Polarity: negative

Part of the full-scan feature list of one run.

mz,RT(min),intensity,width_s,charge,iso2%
607.157,3.85,9.1e1,3,-,-
179.069,3.85,6.6e1,3,-,-
468.145,3.88,1.6e2,3,-,-
594.151,3.88,1.3e2,2,-,-
233.071,3.89,1.6e2,6,-,-
479.055,3.92,1.3e3,4,-,-
481.056,3.92,3.6e2,4,1,-
509.049,3.92,2.8e2,3,1,28
873.156,3.92,2.7e2,3,1,48
480.066,3.92,2.4e2,3,-,-
575.976,3.92,1.8e2,4,1,-
861.162,3.92,1.3e2,3,1,-
955.129,3.92,1.1e2,3,1,-
1008.040,3.92,9.5e1,2,-,-
944.163,3.92,8.0e1,3,-,-
493.055,3.93,2.0e2,3,1,-
506.115,3.95,2.0e2,3,1,-
389.119,3.96,2.9e2,3,1,-
341.099,3.96,7.7e1,2,-,-
193.050,3.96,7.3e1,4,-,-
551.168,3.97,1.7e2,7,-,-
853.160,3.97,1.6e2,4,-,-
549.083,3.97,1.4e2,4,-,-
577.148,3.97,7.3e1,3,-,-
205.046,3.98,4.8e2,3,-,-
223.057,3.98,4.5e2,4,1,-
386.114,3.98,4.1e2,3,-,-
484.025,3.98,1.6e2,3,-,-
809.118,3.98,1.1e2,4,-,-
190.024,3.98,1.1e2,4,-,-
1233.278,3.98,7.6e1,4,1,29
265.071,3.98,7.5e1,3,-,-
873.140,3.98,7.4e1,3,-,-
755.188,3.99,7.3e3,3,1,9
609.139,3.99,3.0e2,3,-,-
247.059,3.99,1.9e2,3,-,-
854.124,3.99,1.4e2,4,1,-
164.044,3.99,8.9e1,3,-,-
1195.232,3.99,6.7e1,2,-,-
519.182,4.00,3.7e2,3,1,10
681.232,4.00,3.1e2,3,1,11
209.046,4.00,6.9e1,3,-,-
667.183,4.01,1.4e2,6,-,-
357.128,4.01,1.2e2,4,-,-
431.186,4.03,6.2e2,2,-,-
385.182,4.03,4.5e2,3,-,-
484.102,4.03,1.6e2,3,-,-
432.195,4.03,1.4e2,2,-,-
485.104,4.03,9.3e1,3,-,-
153.090,4.03,7.3e1,4,-,-
161.042,4.03,6.7e1,4,-,-
510.050,4.03,6.4e1,3,-,-
389.123,4.03,1.7e2,4,-,-
193.047,4.03,1.0e2,3,-,-
352.101,4.03,8.6e1,3,-,-
223.131,4.03,7.5e1,3,-,-
533.161,4.13,9.0e1,2,-,-
648.152,4.15,1.1e2,4,2,-
825.238,4.16,1.5e2,3,1,16
1341.327,4.16,1.4e2,4,1,-
648.162,4.16,8.4e1,4,2,-
369.079,4.17,1.3e2,3,1,-
130.084,4.18,2.9e2,3,-,-
172.094,4.18,2.6e2,3,1,-
460.130,4.18,1.8e2,5,1,13
352.098,4.18,1.5e2,3,-,-
659.116,4.19,1.4e2,3,-,-
209.043,4.19,9.1e1,3,-,-
813.315,4.22,1.0e2,4,-,-
829.305,4.22,8.1e1,3,-,-
593.139,4.26,2.6e3,4,1,7
646.059,4.26,6.5e1,4,1,-
692.061,4.27,8.1e1,6,-,-
235.117,4.29,1.6e2,3,-,-
420.032,4.29,1.5e2,4,1,-
581.179,4.32,1.3e2,3,-,-
739.204,4.36,7.5e1,4,-,-
753.220,4.37,3.6e2,4,1,-
591.168,4.37,8.7e1,4,-,-
402.085,4.41,1.1e2,3,-,-
385.182,4.41,6.5e1,4,-,-
697.196,4.41,8.2e1,4,1,-
419.133,4.44,7.3e1,3,-,-
739.203,4.45,1.4e2,3,-,-
480.056,4.51,1.8e3,4,1,15
575.976,4.51,1.9e2,4,1,-
557.015,4.51,1.2e2,3,-,-
477.033,4.52,4.7e3,2,-,-
478.052,4.52,1.9e3,4,-,-
447.043,4.52,1.7e3,4,-,-
479.055,4.52,1.4e3,4,-,-
448.053,4.52,9.3e2,2,-,-
509.049,4.52,2.7e2,4,-,-
955.124,4.52,2.5e2,3,1,-
1008.043,4.52,2.3e2,3,1,33
1011.042,4.52,1.2e2,3,-,-
977.108,4.52,1.1e2,3,-,-
543.054,4.52,9.2e1,4,-,-
547.980,4.52,7.5e1,4,-,-
980.105,4.52,6.8e1,4,-,-
525.039,4.52,7.0e1,4,-,-
464.071,4.54,1.3e2,4,-,-
431.187,4.57,6.3e2,3,1,-
530.105,4.57,2.3e2,4,1,-
510.049,4.57,1.2e2,4,-,-
512.046,4.57,8.3e1,4,-,-
824.283,4.57,7.6e1,2,1,-
485.109,4.57,1.0e2,3,-,-
753.213,4.57,1.0e2,4,1,-
581.186,4.57,9.5e1,5,-,-
640.140,4.60,9.8e1,5,-,-
577.129,4.61,6.1e3,2,-,-
578.151,4.61,2.5e3,4,1,5
1155.313,4.61,3.6e2,3,1,26
676.072,4.61,3.4e2,4,-,-
677.073,4.61,3.2e2,4,1,26
675.110,4.61,1.1e2,3,-,-
1208.221,4.61,6.4e1,3,1,-
613.132,4.62,7.6e1,3,-,-
635.266,4.63,3.0e2,4,1,-
651.260,4.63,1.8e2,4,1,-
565.189,4.66,2.2e2,4,1,-
385.114,4.66,1.1e2,5,-,-
329.136,4.69,2.1e2,3,-,-
521.198,4.69,2.0e2,3,1,-
359.147,4.70,8.8e1,3,1,-
353.099,4.79,1.0e2,4,-,-
533.161,4.79,2.0e2,4,1,-
341.099,4.80,1.3e2,3,-,-
389.120,4.81,2.0e2,4,-,-
193.047,4.81,7.1e1,8,-,-
753.215,4.82,8.2e1,4,-,-
649.174,4.84,8.4e1,3,1,-
483.991,4.87,2.1e2,7,-,-
455.998,4.87,1.0e2,6,-,-
510.190,4.89,1.5e2,4,1,-
223.036,4.90,2.4e3,3,-,-
339.067,4.90,1.9e3,4,-,-
340.076,4.90,3.3e2,5,1,-
225.060,4.90,2.0e2,4,-,-
1073.144,4.90,1.5e2,4,-,-
702.109,4.90,1.4e2,9,-,-
440.967,4.90,1.0e2,4,-,-
209.041,4.90,8.7e1,4,-,-
732.053,4.90,2.2e3,5,1,20
679.141,4.90,1.1e3,3,1,9
164.039,4.90,9.6e2,4,-,-
224.061,4.90,8.7e2,5,-,-
703.104,4.90,5.3e2,5,1,10
208.032,4.90,5.1e2,4,-,-
179.067,4.90,4.4e2,5,1,-
438.985,4.90,4.4e2,6,1,-
223.413,4.90,3.8e2,3,-,-
701.118,4.90,2.9e2,8,-,-
222.051,4.90,2.8e2,4,-,-
149.022,4.90,2.0e2,10,1,-
223.510,4.90,1.6e2,3,-,-
741.060,4.90,1.5e2,5,1,72
649.170,4.90,1.5e2,4,-,-
717.091,4.90,1.5e2,4,-,-
165.049,4.90,1.5e2,4,-,-
711.139,4.90,1.4e2,5,1,-
728.063,4.90,1.3e2,4,1,-
163.039,4.90,1.1e2,5,-,-
309.100,4.90,1.0e2,3,-,-
178.062,4.90,1.0e2,4,-,-
737.068,4.90,1.0e2,8,-,-
338.062,4.90,9.9e1,5,-,-
695.141,4.90,9.2e1,5,1,-
207.029,4.90,9.0e1,4,-,-
1070.124,4.90,8.8e1,4,-,-
1057.175,4.90,8.6e1,4,-,-
440.954,4.90,7.9e1,6,-,-
677.125,4.91,3.3e3,4,1,-
427.097,4.91,6.4e2,5,1,-
517.132,4.91,2.6e2,4,1,-
401.122,4.91,2.2e2,8,1,-
561.120,4.91,1.6e2,4,-,-
445.112,4.91,1.5e2,8,1,-
1071.132,4.91,1.1e2,4,-,-
239.055,4.91,9.9e1,4,-,-
166.060,4.91,8.0e1,6,-,-
730.046,4.92,4.4e2,9,-,-
731.050,4.92,3.7e2,9,-,-
436.964,4.92,1.3e2,9,-,-
665.131,4.92,1.1e2,4,-,-
768.039,4.93,7.4e1,9,-,-
768.024,4.94,7.1e1,8,-,-
577.145,4.96,1.0e2,4,-,-
717.080,4.97,1.1e2,6,-,-
133.010,4.98,9.3e2,5,1,2
164.041,4.98,7.5e2,6,-,-
533.161,4.98,9.3e1,5,1,-
115.000,4.99,4.0e2,4,1,-
797.318,4.99,1.7e2,4,-,-
463.934,4.99,1.5e2,10,-,-
465.928,5.00,9.5e1,7,-,-
392.975,5.00,8.9e1,9,-,-
357.134,5.06,1.6e2,5,1,-
389.123,5.07,6.7e1,5,-,-
